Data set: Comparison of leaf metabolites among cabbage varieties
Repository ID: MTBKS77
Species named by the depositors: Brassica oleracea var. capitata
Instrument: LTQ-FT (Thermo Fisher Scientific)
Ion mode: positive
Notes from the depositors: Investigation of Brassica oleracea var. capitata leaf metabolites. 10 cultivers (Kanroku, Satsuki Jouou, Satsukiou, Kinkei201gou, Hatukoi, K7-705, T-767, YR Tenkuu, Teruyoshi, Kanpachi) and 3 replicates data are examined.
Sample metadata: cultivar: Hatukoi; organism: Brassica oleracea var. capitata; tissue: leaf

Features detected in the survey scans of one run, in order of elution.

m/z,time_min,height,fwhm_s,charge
376.022,42.04,1.4e4,12,-
1119.768,42.04,1.3e4,42,-
541.615,42.04,1.1e4,24,-
555.175,42.04,8.7e3,14,-
610.296,42.07,1.3e4,50,-
1139.573,42.07,1.2e4,37,1
778.558,42.07,1.0e4,96,-
685.427,42.07,8.2e3,46,-
469.354,42.10,5.6e4,85,1
381.035,42.10,3.9e4,30,-
327.271,42.10,1.7e4,52,-
379.046,42.10,1.0e4,40,-
686.471,42.10,9.3e3,25,-
699.459,42.10,8.9e3,65,-
711.527,42.10,8.4e3,48,-
309.997,42.13,2.2e4,12,-
608.267,42.13,1.1e4,27,-
540.926,42.13,9.1e3,21,-
341.251,42.17,1.0e4,31,-
730.539,42.20,1.4e4,50,-
1102.773,42.20,1.0e4,46,-
724.456,42.20,1.0e4,50,-
540.935,42.20,7.9e3,15,-
1102.617,42.23,1.2e4,67,-
342.732,42.23,1.1e4,12,-
640.287,42.23,9.1e3,13,-
1495.799,42.26,1.7e4,42,-
1147.756,42.26,1.3e4,31,-
672.468,42.26,1.2e4,63,-
758.570,42.30,2.8e4,117,-
308.000,42.30,2.5e4,17,-
253.086,42.30,2.0e4,19,-
810.939,42.30,1.1e4,36,-
378.049,42.30,8.0e3,35,-
480.308,42.33,3.0e4,13,-
338.342,42.33,2.8e4,15,-
309.997,42.33,2.1e4,10,-
711.513,42.33,7.6e3,33,-
382.029,42.42,3.1e4,52,-
778.499,42.42,2.2e4,118,-
